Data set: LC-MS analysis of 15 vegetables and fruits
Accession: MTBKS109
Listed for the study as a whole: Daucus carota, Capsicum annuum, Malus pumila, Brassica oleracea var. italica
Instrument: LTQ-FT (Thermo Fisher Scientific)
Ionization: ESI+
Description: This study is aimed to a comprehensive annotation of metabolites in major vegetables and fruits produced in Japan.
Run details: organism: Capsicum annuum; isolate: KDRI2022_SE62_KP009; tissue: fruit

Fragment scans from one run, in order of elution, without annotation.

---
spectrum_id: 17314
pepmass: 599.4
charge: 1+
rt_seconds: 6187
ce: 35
data:
  209.1: 19
  221.2: 27
  222.1: 13
  275.2: 15
  299.2: 20
  301.8: 13
  365.4: 29
  371.5: 13
  372.1: 13
  391.5: 16
  392.1: 12
  508.6: 19
  533.3: 28
  535.0: 15
  542.5: 13
  551.2: 14
  569.1: 17
  582.2: 100

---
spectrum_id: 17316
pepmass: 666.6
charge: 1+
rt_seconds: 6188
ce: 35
data:
  220.5: 36
  287.2: 31
  311.3: 48
  337.2: 77
  355.3: 42
  477.2: 37
  479.3: 33
  481.5: 46
  576.3: 26
  581.2: 42
  593.3: 35
  597.4: 43
  604.5: 28
  618.4: 83
  640.0: 34
  648.5: 49
  649.4: 100
  650.2: 40

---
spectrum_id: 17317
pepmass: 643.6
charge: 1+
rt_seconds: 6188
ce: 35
data:
  237.1: 3
  309.4: 9
  327.2: 8
  333.4: 4
  335.4: 100
  336.5: 29
  343.3: 5
  355.0: 4
  372.1: 9
  476.3: 3
  544.4: 4
  569.3: 8
  576.5: 3
  593.7: 10
  594.4: 6
  599.5: 6
  625.5: 17
  643.6: 5

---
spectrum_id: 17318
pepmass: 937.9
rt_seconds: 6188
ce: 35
data:
  373.1: 8
  382.5: 2
  417.0: 6
  429.3: 9
  431.0: 6
  435.3: 6
  446.8: 2
  551.6: 2
  625.4: 100
  636.6: 3
  643.0: 28
  768.8: 3
  826.6: 2
  849.0: 4
  863.8: 8
  919.6: 2
  937.8: 8

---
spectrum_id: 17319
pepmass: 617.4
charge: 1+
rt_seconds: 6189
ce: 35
data:
  221.1: 11
  225.2: 6
  233.2: 8
  287.3: 5
  309.5: 6
  335.4: 12
  365.2: 6
  391.5: 6
  431.3: 9
  459.4: 7
  467.3: 4
  525.5: 46
  543.4: 7
  559.4: 6
  563.6: 7
  573.5: 6
  581.4: 12
  599.4: 100

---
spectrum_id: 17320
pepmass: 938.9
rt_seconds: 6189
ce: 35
data:
  281.2: 13
  325.0: 10
  341.1: 15
  355.2: 31
  358.5: 8
  371.0: 19
  417.1: 17
  429.1: 51
  430.6: 12
  431.2: 11
  435.1: 15
  445.1: 19
  624.9: 7
  625.5: 98
  626.5: 100
  643.0: 25
  644.0: 32
  864.9: 10

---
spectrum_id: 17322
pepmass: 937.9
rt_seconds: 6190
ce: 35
data:
  373.3: 9
  417.1: 10
  431.1: 4
  435.1: 4
  449.2: 2
  559.0: 2
  603.5: 2
  625.5: 100
  642.3: 11
  642.9: 26
  665.8: 3
  690.2: 2
  749.4: 7
  854.7: 4
  863.8: 22
  877.3: 2
  888.4: 2
  937.7: 6

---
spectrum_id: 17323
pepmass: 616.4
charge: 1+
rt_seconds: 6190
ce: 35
data:
  221.2: 74
  265.3: 19
  274.1: 24
  307.4: 20
  308.3: 20
  309.4: 57
  335.4: 49
  361.3: 24
  430.4: 31
  514.6: 43
  523.7: 24
  524.5: 30
  539.0: 28
  566.2: 22
  567.4: 35
  584.9: 30
  597.4: 45
  598.4: 100

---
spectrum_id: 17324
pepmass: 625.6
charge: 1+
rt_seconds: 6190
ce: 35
data:
  255.2: 7
  305.2: 6
  351.4: 6
  369.3: 24
  371.4: 9
  373.3: 100
  391.0: 45
  414.0: 8
  425.3: 6
  536.6: 6
  537.7: 6
  551.4: 51
  553.3: 8
  569.1: 22
  589.6: 9
  590.3: 8
  594.7: 7
  607.6: 17

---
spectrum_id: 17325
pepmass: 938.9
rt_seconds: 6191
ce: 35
data:
  281.0: 13
  325.0: 15
  341.1: 17
  355.0: 31
  370.8: 15
  417.3: 24
  418.1: 20
  429.1: 77
  430.0: 12
  435.2: 10
  444.8: 16
  447.9: 10
  625.5: 100
  626.5: 83
  642.9: 34
  644.0: 25
  864.8: 17
  938.8: 11

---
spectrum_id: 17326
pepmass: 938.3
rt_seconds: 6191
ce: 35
data:
  341.1: 5
  355.0: 4
  373.2: 5
  417.2: 20
  418.2: 4
  429.1: 13
  431.0: 6
  449.4: 3
  625.5: 100
  642.6: 25
  643.3: 13
  665.7: 6
  685.8: 5
  687.0: 3
  863.8: 13
  889.0: 4
  919.7: 6
  920.5: 3

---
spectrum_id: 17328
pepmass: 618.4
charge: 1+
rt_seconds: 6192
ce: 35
data:
  221.2: 14
  285.0: 8
  287.3: 6
  311.2: 6
  325.3: 6
  327.3: 7
  352.3: 41
  365.2: 7
  391.4: 6
  472.3: 11
  490.3: 8
  525.5: 12
  526.5: 16
  538.5: 60
  569.2: 7
  582.5: 13
  599.7: 38
  600.4: 100

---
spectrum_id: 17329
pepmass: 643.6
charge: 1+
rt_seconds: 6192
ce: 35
data:
  279.0: 12
  281.1: 17
  327.3: 23
  335.4: 87
  336.4: 100
  337.3: 35
  357.1: 20
  372.1: 15
  400.4: 21
  447.1: 12
  549.3: 22
  577.3: 17
  586.7: 11
  595.1: 41
  600.2: 12
  613.2: 13
  626.8: 53
  627.5: 30

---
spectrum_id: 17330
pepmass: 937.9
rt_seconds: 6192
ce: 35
data:
  373.3: 6
  417.0: 22
  429.1: 5
  431.2: 11
  457.9: 4
  600.5: 3
  621.4: 3
  625.4: 100
  642.7: 23
  643.3: 12
  666.2: 5
  684.6: 3
  708.7: 5
  854.4: 3
  863.7: 22
  894.5: 4
  903.6: 6
  937.6: 5

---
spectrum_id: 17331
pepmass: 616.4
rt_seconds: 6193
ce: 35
data:
  221.1: 21
  247.2: 11
  274.3: 11
  287.2: 19
  299.2: 10
  309.3: 23
  327.4: 20
  335.4: 30
  417.5: 13
  444.9: 14
  523.4: 10
  524.4: 36
  557.6: 17
  558.4: 12
  567.0: 14
  585.2: 10
  597.9: 41
  598.5: 100

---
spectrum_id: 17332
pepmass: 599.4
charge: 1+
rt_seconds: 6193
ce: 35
data:
  220.8: 24
  222.0: 10
  223.2: 11
  300.3: 13
  376.4: 9
  392.3: 20
  393.3: 13
  407.2: 14
  413.3: 10
  445.4: 11
  489.3: 11
  507.7: 10
  541.4: 9
  545.4: 9
  555.3: 10
  565.1: 14
  565.7: 10
  583.5: 100

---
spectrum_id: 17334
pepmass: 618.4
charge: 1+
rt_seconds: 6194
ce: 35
data:
  221.1: 14
  222.1: 6
  287.2: 6
  324.8: 5
  327.5: 6
  352.3: 40
  365.1: 6
  391.3: 6
  431.2: 7
  472.4: 9
  525.5: 9
  526.4: 20
  538.4: 29
  559.7: 9
  581.6: 6
  582.5: 17
  599.6: 39
  600.5: 100

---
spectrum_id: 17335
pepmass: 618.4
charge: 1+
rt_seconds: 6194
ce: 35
data:
  221.2: 5
  287.2: 7
  299.5: 7
  309.5: 6
  325.5: 9
  328.4: 8
  352.6: 20
  353.4: 13
  501.3: 8
  527.4: 7
  538.6: 8
  539.5: 27
  559.5: 9
  561.5: 5
  565.4: 6
  583.5: 15
  600.7: 27
  601.5: 100

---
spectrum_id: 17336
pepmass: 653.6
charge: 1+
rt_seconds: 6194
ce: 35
data:
  187.1: 8
  200.9: 20
  215.1: 18
  219.0: 11
  265.2: 10
  319.4: 7
  333.4: 15
  355.2: 9
  369.3: 13
  383.4: 100
  389.1: 18
  401.2: 26
  406.6: 15
  603.2: 9
  604.5: 23
  622.3: 8
  634.9: 27
  635.6: 49

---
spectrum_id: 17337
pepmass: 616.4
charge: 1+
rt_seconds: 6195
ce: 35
data:
  221.1: 58
  287.3: 27
  308.6: 12
  309.5: 20
  335.5: 13
  387.6: 12
  390.4: 13
  430.3: 23
  445.4: 26
  505.4: 13
  514.4: 19
  523.3: 12
  524.5: 31
  549.4: 12
  558.5: 21
  567.3: 20
  597.4: 44
  598.4: 100

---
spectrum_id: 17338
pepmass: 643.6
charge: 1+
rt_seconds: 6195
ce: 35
data:
  267.1: 28
  281.5: 18
  327.1: 20
  333.3: 17
  335.4: 100
  336.3: 82
  337.3: 57
  448.4: 22
  467.5: 21
  530.2: 17
  539.3: 19
  540.4: 19
  577.0: 52
  595.1: 72
  598.6: 17
  626.1: 57
  627.1: 37
  627.8: 25

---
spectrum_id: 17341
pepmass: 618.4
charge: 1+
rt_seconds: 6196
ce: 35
data:
  221.1: 10
  222.1: 12
  287.3: 6
  299.1: 6
  327.3: 6
  335.3: 6
  352.3: 26
  389.2: 8
  391.0: 11
  431.5: 7
  432.4: 9
  525.5: 13
  526.5: 14
  538.3: 27
  560.5: 10
  569.1: 6
  599.6: 45
  600.5: 100

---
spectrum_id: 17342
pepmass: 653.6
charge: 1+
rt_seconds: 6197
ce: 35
data:
  201.0: 23
  205.0: 9
  215.1: 23
  219.0: 10
  229.1: 9
  243.2: 8
  285.1: 10
  327.2: 14
  333.2: 14
  355.1: 25
  369.2: 10
  383.3: 100
  389.4: 12
  401.2: 18
  586.6: 9
  603.5: 18
  634.8: 31
  635.5: 43

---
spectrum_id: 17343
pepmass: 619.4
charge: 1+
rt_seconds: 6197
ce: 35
data:
  221.2: 11
  222.0: 11
  224.3: 12
  225.1: 12
  311.6: 12
  327.5: 11
  337.3: 12
  352.3: 27
  353.3: 21
  473.3: 15
  526.9: 15
  527.6: 21
  539.6: 26
  559.3: 16
  561.8: 13
  583.3: 17
  600.8: 40
  601.4: 100

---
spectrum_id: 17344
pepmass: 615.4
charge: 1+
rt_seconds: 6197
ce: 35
data:
  221.1: 22
  261.1: 8
  287.2: 11
  307.3: 8
  308.5: 9
  387.3: 10
  389.3: 8
  407.2: 14
  411.2: 9
  447.4: 9
  505.3: 12
  509.4: 11
  523.4: 85
  541.4: 9
  557.5: 10
  579.5: 15
  596.7: 11
  597.4: 100

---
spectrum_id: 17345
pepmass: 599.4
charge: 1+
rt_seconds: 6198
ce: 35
data:
  181.0: 17
  207.1: 15
  221.1: 29
  222.1: 19
  223.1: 24
  300.6: 18
  313.4: 14
  377.2: 15
  378.2: 14
  393.4: 17
  415.3: 19
  420.4: 20
  421.4: 24
  432.4: 17
  451.5: 12
  545.4: 29
  559.5: 17
  583.3: 100

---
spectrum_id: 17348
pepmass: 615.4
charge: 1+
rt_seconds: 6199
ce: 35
data:
  221.1: 23
  247.1: 19
  287.1: 7
  297.3: 7
  313.2: 11
  333.4: 7
  387.2: 11
  389.3: 13
  407.2: 15
  429.3: 8
  447.4: 15
  505.4: 11
  509.4: 9
  523.3: 100
  541.3: 8
  557.4: 14
  579.4: 8
  597.4: 86

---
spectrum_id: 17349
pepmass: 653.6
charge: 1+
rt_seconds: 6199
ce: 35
data:
  201.1: 34
  215.1: 28
  218.9: 15
  333.3: 15
  341.6: 15
  350.9: 13
  355.2: 32
  369.4: 16
  371.3: 14
  382.8: 19
  383.4: 100
  389.3: 17
  401.2: 36
  407.0: 14
  603.3: 17
  604.3: 25
  634.8: 23
  635.5: 40

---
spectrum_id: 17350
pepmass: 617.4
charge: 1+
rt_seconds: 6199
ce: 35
data:
  221.0: 8
  222.3: 7
  237.3: 7
  250.9: 5
  309.4: 8
  311.1: 10
  315.2: 7
  327.3: 9
  345.2: 5
  385.1: 5
  422.2: 8
  513.4: 6
  561.3: 6
  570.2: 7
  573.3: 6
  575.8: 7
  583.5: 10
  601.3: 100

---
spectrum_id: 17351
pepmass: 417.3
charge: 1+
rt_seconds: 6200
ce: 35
data:
  147.0: 19
  159.1: 17
  171.1: 22
  189.1: 23
  197.1: 20
  201.2: 21
  213.1: 29
  279.2: 20
  281.3: 21
  283.2: 20
  325.2: 20
  333.3: 46
  343.1: 26
  357.4: 19
  359.3: 81
  361.3: 17
  375.3: 35
  399.4: 100

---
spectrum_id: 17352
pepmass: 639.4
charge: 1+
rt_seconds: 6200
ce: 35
data:
  383.3: 2
  441.3: 4
  475.4: 7
  489.4: 7
  533.5: 14
  547.4: 20
  581.4: 100
  621.5: 4

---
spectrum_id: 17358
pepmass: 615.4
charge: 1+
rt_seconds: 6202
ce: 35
data:
  207.1: 7
  209.2: 8
  221.0: 22
  247.2: 7
  287.2: 7
  307.3: 8
  363.4: 9
  377.2: 7
  389.3: 8
  407.3: 16
  429.3: 14
  505.4: 8
  509.3: 9
  523.3: 95
  541.5: 8
  557.4: 13
  579.5: 15
  597.4: 100

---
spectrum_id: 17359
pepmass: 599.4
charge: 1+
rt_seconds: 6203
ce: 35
data:
  197.1: 13
  221.1: 28
  222.1: 39
  223.2: 25
  224.2: 12
  236.1: 11
  353.4: 13
  377.4: 14
  388.3: 11
  392.4: 17
  420.4: 16
  421.4: 31
  509.2: 18
  521.3: 15
  543.4: 22
  545.4: 16
  565.5: 14
  583.4: 100

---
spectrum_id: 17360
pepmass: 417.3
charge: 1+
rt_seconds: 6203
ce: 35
data:
  132.9: 16
  146.9: 25
  157.0: 20
  171.0: 21
  189.1: 19
  197.1: 19
  199.2: 17
  255.2: 17
  279.2: 20
  281.3: 34
  283.2: 24
  315.4: 15
  333.3: 37
  357.3: 17
  359.1: 58
  361.4: 24
  375.4: 37
  399.4: 100

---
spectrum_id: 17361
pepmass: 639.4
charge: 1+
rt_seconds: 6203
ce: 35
data:
  383.2: 3
  441.4: 2
  475.3: 5
  489.4: 4
  533.3: 12
  547.4: 19
  581.4: 100
  621.5: 3

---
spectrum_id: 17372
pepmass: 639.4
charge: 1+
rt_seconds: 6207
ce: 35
data:
  383.3: 3
  389.4: 3
  441.3: 5
  475.4: 7
  489.4: 5
  533.4: 14
  547.4: 18
  581.4: 100
  621.3: 9

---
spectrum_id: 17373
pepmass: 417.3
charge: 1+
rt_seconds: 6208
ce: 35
data:
  133.0: 17
  146.8: 23
  157.1: 17
  189.1: 21
  201.2: 19
  203.0: 17
  253.2: 18
  255.1: 23
  261.1: 19
  275.2: 17
  281.2: 27
  293.2: 19
  325.2: 24
  333.1: 34
  347.3: 19
  359.4: 66
  375.4: 50
  399.3: 100

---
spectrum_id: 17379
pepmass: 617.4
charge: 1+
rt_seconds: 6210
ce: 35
data:
  209.0: 5
  221.2: 13
  275.1: 5
  287.2: 7
  300.2: 4
  309.4: 7
  365.3: 4
  389.5: 6
  391.3: 7
  431.3: 17
  445.4: 4
  524.4: 6
  525.4: 9
  558.8: 7
  559.6: 6
  581.5: 5
  598.3: 18
  599.4: 100

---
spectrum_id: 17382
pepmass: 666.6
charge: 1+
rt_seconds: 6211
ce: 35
data:
  309.3: 20
  310.3: 13
  375.3: 13
  533.5: 38
  554.4: 16
  575.1: 16
  581.1: 13
  593.3: 13
  599.0: 18
  599.8: 19
  603.4: 20
  609.9: 21
  617.3: 100
  630.5: 14
  634.9: 56
  647.5: 14
  648.4: 89
  649.3: 32

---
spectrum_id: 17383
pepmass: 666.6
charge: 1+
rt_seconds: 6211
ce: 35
data:
  285.4: 11
  359.4: 15
  367.4: 17
  371.2: 14
  389.4: 11
  435.4: 16
  439.5: 17
  467.2: 26
  547.4: 15
  593.6: 19
  600.4: 22
  604.5: 17
  605.7: 11
  607.4: 22
  617.3: 27
  618.5: 46
  636.8: 18
  649.5: 100

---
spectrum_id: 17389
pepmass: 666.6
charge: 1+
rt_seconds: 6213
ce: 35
data:
  311.7: 10
  444.0: 11
  449.0: 12
  461.5: 10
  530.5: 15
  577.2: 11
  585.4: 14
  592.0: 11
  599.4: 29
  606.1: 10
  617.2: 100
  621.3: 20
  630.6: 15
  631.4: 10
  634.5: 17
  635.5: 33
  648.3: 86
  649.4: 17

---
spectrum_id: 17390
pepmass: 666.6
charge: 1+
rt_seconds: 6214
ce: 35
data:
  238.1: 21
  312.2: 30
  407.1: 24
  415.2: 21
  435.4: 23
  491.3: 23
  493.1: 37
  499.6: 30
  535.5: 37
  579.3: 62
  590.7: 22
  604.5: 35
  618.0: 49
  621.7: 51
  631.2: 39
  632.2: 36
  636.4: 51
  649.6: 100

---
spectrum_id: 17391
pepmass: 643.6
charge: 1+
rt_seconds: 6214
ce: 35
data:
  207.1: 4
  208.0: 3
  223.2: 4
  286.0: 4
  308.4: 8
  335.3: 100
  336.4: 48
  372.3: 4
  389.4: 6
  548.5: 6
  569.3: 5
  575.9: 5
  585.8: 9
  594.0: 6
  594.7: 6
  612.2: 6
  625.4: 20
  626.3: 5

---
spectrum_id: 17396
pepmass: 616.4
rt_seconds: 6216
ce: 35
data:
  221.1: 27
  247.1: 14
  287.2: 12
  299.2: 10
  309.5: 17
  335.4: 10
  389.9: 10
  412.4: 13
  430.4: 14
  445.3: 28
  514.4: 11
  523.3: 15
  524.4: 43
  558.3: 10
  567.3: 12
  597.6: 52
  598.4: 100
  601.5: 16

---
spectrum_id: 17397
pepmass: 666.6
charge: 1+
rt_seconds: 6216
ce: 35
data:
  189.0: 20
  240.3: 26
  293.2: 35
  310.7: 46
  371.1: 24
  417.1: 24
  459.0: 26
  562.9: 29
  579.4: 20
  582.2: 29
  617.6: 40
  618.4: 100
  619.5: 22
  621.2: 29
  635.5: 26
  639.7: 27
  649.7: 77
  650.4: 29

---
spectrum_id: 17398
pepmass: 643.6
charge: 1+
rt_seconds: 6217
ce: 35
data:
  245.2: 6
  298.4: 6
  308.5: 7
  335.4: 100
  336.4: 20
  337.6: 7
  357.4: 7
  370.9: 5
  377.4: 6
  380.0: 7
  391.3: 6
  447.6: 6
  569.3: 7
  573.1: 6
  576.3: 17
  585.6: 16
  597.4: 5
  625.1: 25

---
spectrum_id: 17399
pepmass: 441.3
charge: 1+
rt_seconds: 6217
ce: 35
data:
  169.2: 3
  216.1: 4
  223.6: 4
  237.2: 7
  243.3: 4
  245.1: 7
  283.1: 4
  313.2: 7
  337.3: 7
  339.2: 3
  367.8: 100
  391.8: 3
  395.2: 4
  397.8: 4
  410.2: 7
  413.1: 6
  423.4: 14
  424.2: 9

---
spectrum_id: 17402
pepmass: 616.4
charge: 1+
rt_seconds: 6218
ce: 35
data:
  221.2: 18
  234.1: 10
  299.1: 13
  305.2: 10
  307.2: 9
  330.2: 10
  335.4: 13
  364.2: 10
  430.3: 15
  445.4: 16
  448.1: 10
  523.3: 10
  524.4: 18
  549.3: 9
  558.6: 8
  579.8: 9
  597.4: 21
  598.4: 100

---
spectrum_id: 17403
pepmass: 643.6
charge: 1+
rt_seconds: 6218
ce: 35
data:
  206.9: 4
  308.5: 5
  311.5: 4
  335.4: 100
  336.3: 30
  337.2: 5
  346.2: 9
  356.4: 7
  393.1: 3
  415.9: 5
  480.8: 4
  548.4: 8
  557.5: 4
  566.1: 5
  593.7: 6
  594.4: 10
  625.1: 17
  626.5: 8

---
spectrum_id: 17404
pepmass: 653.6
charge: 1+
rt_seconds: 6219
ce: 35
data:
  201.1: 22
  215.0: 12
  229.0: 17
  281.0: 16
  333.1: 14
  355.2: 21
  371.3: 10
  372.3: 15
  383.3: 100
  384.2: 53
  389.2: 21
  401.1: 28
  406.9: 11
  545.5: 11
  587.4: 32
  597.4: 20
  605.2: 28
  636.1: 19

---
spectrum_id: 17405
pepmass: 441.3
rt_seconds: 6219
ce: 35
data:
  135.0: 5
  143.9: 4
  244.2: 3
  279.1: 4
  309.5: 6
  351.2: 14
  353.4: 5
  367.8: 100
  371.5: 6
  381.2: 7
  383.2: 7
  385.6: 26
  392.1: 6
  395.3: 11
  397.5: 6
  402.6: 7
  423.3: 31
  426.2: 6

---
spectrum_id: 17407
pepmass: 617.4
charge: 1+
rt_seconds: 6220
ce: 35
data:
  209.0: 7
  221.1: 10
  262.2: 8
  269.4: 11
  309.4: 9
  315.2: 21
  348.2: 6
  392.3: 15
  446.4: 6
  455.2: 10
  526.8: 17
  559.8: 11
  560.4: 8
  569.0: 8
  569.6: 8
  582.5: 13
  599.6: 25
  600.5: 100

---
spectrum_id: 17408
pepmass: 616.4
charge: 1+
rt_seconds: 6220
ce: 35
data:
  221.2: 22
  247.2: 15
  287.2: 12
  299.1: 11
  307.6: 8
  309.4: 16
  335.4: 14
  351.6: 9
  389.3: 11
  390.2: 8
  430.2: 15
  445.4: 9
  523.5: 11
  524.4: 27
  558.3: 12
  580.5: 12
  597.7: 34
  598.4: 100

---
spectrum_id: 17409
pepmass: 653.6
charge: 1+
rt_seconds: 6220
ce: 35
data:
  186.9: 11
  201.1: 32
  215.1: 13
  219.0: 16
  355.3: 20
  368.9: 12
  371.3: 20
  373.3: 12
  383.3: 100
  389.3: 25
  401.2: 47
  593.4: 12
  603.4: 12
  604.3: 21
  617.7: 13
  622.4: 12
  634.7: 16
  635.6: 55

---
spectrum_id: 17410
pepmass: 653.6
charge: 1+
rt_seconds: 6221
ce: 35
data:
  200.9: 26
  218.9: 22
  327.2: 15
  333.2: 28
  355.1: 41
  371.3: 17
  383.3: 100
  384.4: 41
  389.2: 18
  401.2: 29
  402.1: 16
  505.4: 15
  587.2: 16
  597.5: 31
  605.4: 42
  623.4: 25
  636.0: 23
  636.8: 28

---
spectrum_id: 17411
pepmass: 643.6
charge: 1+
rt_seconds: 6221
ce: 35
data:
  219.3: 14
  224.9: 15
  313.2: 19
  327.2: 25
  335.4: 54
  336.4: 100
  337.4: 47
  352.9: 27
  372.8: 20
  421.3: 16
  493.2: 20
  503.4: 14
  519.3: 18
  577.0: 31
  591.3: 18
  595.1: 36
  626.5: 80
  627.5: 42

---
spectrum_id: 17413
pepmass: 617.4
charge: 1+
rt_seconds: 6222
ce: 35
data:
  181.2: 5
  221.2: 12
  299.3: 6
  326.6: 8
  327.2: 7
  335.4: 6
  336.2: 7
  337.1: 5
  365.6: 6
  457.4: 5
  487.5: 8
  525.6: 7
  544.4: 9
  550.7: 7
  583.0: 5
  587.2: 7
  599.7: 21
  600.5: 100

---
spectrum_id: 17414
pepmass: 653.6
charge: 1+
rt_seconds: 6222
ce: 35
data:
  190.8: 10
  201.0: 22
  215.1: 13
  233.1: 14
  303.0: 10
  341.2: 13
  355.3: 21
  369.5: 16
  373.3: 11
  383.3: 100
  389.3: 22
  401.4: 36
  406.9: 14
  579.3: 9
  603.6: 17
  604.6: 9
  634.9: 9
  635.7: 49

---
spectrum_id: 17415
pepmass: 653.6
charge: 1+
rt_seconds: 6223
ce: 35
data:
  190.9: 21
  201.0: 39
  202.1: 27
  204.9: 22
  218.8: 34
  229.2: 20
  341.0: 23
  355.2: 68
  383.2: 100
  384.3: 49
  389.0: 41
  401.2: 42
  406.9: 19
  587.3: 20
  597.4: 49
  605.1: 57
  623.5: 21
  636.7: 47

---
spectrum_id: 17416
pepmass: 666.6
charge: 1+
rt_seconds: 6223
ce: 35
data:
  275.1: 11
  310.3: 97
  367.5: 9
  453.5: 13
  481.1: 8
  561.4: 9
  585.4: 15
  601.5: 23
  602.4: 10
  605.1: 17
  619.4: 22
  622.7: 100
  626.5: 9
  632.3: 17
  637.5: 21
  650.3: 51
  651.1: 13
  651.8: 9

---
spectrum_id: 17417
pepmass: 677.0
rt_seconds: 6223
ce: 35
data:
  267.2: 36
  299.3: 42
  331.4: 30
  355.3: 37
  421.2: 25
  467.4: 23
  597.3: 22
  609.4: 48
  613.3: 28
  617.6: 21
  618.3: 40
  627.3: 69
  630.2: 29
  640.6: 44
  645.5: 72
  658.3: 100
  659.4: 58
  676.8: 29

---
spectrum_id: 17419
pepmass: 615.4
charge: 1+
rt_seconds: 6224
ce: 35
data:
  207.0: 4
  221.1: 6
  247.1: 5
  299.2: 5
  307.2: 5
  311.2: 7
  323.2: 4
  377.4: 5
  407.4: 5
  417.3: 5
  429.4: 12
  497.4: 4
  505.6: 4
  509.3: 5
  523.3: 19
  539.3: 7
  557.5: 14
  597.3: 100

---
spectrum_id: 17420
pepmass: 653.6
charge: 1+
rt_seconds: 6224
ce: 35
data:
  201.0: 22
  215.1: 42
  219.1: 13
  333.2: 11
  355.3: 22
  359.2: 12
  369.4: 22
  373.3: 11
  383.3: 100
  389.3: 22
  401.1: 33
  406.7: 12
  431.3: 14
  585.4: 12
  603.1: 21
  604.5: 14
  634.7: 35
  635.6: 51

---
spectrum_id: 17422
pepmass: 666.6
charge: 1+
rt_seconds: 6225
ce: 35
data:
  251.1: 8
  293.4: 14
  310.2: 100
  417.5: 10
  523.9: 9
  536.4: 10
  552.4: 8
  573.2: 13
  601.4: 30
  605.5: 11
  610.1: 8
  613.6: 16
  619.2: 66
  622.7: 99
  623.7: 8
  637.3: 13
  650.4: 39
  651.3: 12

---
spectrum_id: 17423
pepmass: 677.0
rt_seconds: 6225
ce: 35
data:
  213.5: 18
  313.2: 10
  375.0: 11
  421.4: 17
  486.1: 8
  531.1: 18
  535.8: 16
  548.7: 9
  563.6: 12
  585.8: 14
  588.4: 16
  600.6: 14
  609.2: 13
  616.5: 22
  641.2: 22
  645.2: 21
  658.4: 100
  659.5: 17

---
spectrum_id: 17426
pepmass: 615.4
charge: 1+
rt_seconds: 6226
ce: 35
data:
  221.1: 11
  233.1: 5
  237.1: 5
  247.1: 7
  287.3: 5
  307.3: 7
  363.2: 6
  371.2: 5
  377.2: 6
  387.3: 7
  407.3: 9
  429.4: 25
  447.4: 8
  509.3: 6
  523.4: 29
  557.3: 18
  579.5: 6
  597.4: 100

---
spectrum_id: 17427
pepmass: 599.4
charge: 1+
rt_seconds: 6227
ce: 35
data:
  209.2: 16
  221.1: 29
  222.2: 21
  223.3: 11
  261.3: 10
  300.2: 11
  352.3: 12
  353.3: 10
  392.4: 13
  420.5: 22
  421.4: 11
  429.3: 11
  432.4: 10
  433.3: 12
  509.5: 22
  545.3: 13
  582.2: 10
  583.3: 100

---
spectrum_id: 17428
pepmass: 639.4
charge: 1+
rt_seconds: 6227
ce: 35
data:
  383.3: 4
  441.3: 6
  475.3: 7
  489.3: 7
  533.4: 12
  547.4: 21
  581.5: 100
  589.5: 3
  621.4: 6

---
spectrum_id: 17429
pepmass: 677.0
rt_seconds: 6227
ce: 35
data:
  307.2: 20
  323.3: 24
  335.2: 19
  385.1: 18
  393.2: 17
  417.0: 21
  443.3: 21
  447.3: 24
  460.5: 17
  593.2: 21
  609.0: 40
  612.7: 17
  614.7: 23
  627.1: 40
  645.5: 55
  658.4: 100
  659.4: 79
  677.1: 20

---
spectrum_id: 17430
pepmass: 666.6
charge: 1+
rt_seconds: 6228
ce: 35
data:
  275.3: 9
  310.3: 100
  340.2: 10
  361.1: 9
  454.2: 9
  460.0: 10
  587.5: 12
  600.4: 9
  601.4: 19
  605.4: 9
  608.5: 10
  610.5: 9
  614.6: 9
  619.2: 44
  622.7: 73
  623.5: 12
  632.7: 12
  650.3: 58

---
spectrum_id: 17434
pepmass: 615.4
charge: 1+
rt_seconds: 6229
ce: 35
data:
  221.0: 8
  247.2: 9
  287.2: 5
  293.2: 5
  299.3: 6
  307.3: 8
  363.2: 4
  371.2: 5
  375.3: 4
  377.1: 5
  389.4: 7
  429.4: 16
  447.2: 6
  497.4: 5
  523.4: 25
  539.5: 5
  557.3: 19
  597.5: 100

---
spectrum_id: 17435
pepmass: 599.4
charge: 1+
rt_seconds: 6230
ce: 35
data:
  221.0: 17
  222.2: 12
  237.1: 17
  248.7: 22
  251.0: 14
  300.2: 12
  353.2: 22
  391.1: 23
  392.3: 12
  418.5: 13
  420.5: 16
  421.3: 14
  433.3: 14
  521.5: 17
  541.4: 15
  543.6: 14
  565.4: 12
  583.4: 100

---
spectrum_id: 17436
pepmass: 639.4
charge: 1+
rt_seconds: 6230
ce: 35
data:
  383.2: 2
  389.3: 3
  441.4: 4
  475.4: 4
  489.4: 7
  533.3: 10
  547.4: 22
  581.4: 100
  589.4: 2
  621.4: 12

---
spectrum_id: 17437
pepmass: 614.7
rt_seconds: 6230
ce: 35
data:
  220.9: 16
  245.1: 12
  307.5: 42
  333.3: 15
  371.2: 19
  415.3: 15
  487.9: 13
  507.2: 15
  515.5: 15
  522.4: 12
  547.3: 34
  557.4: 57
  564.8: 32
  565.5: 60
  570.0: 12
  583.3: 30
  596.5: 100
  597.6: 41
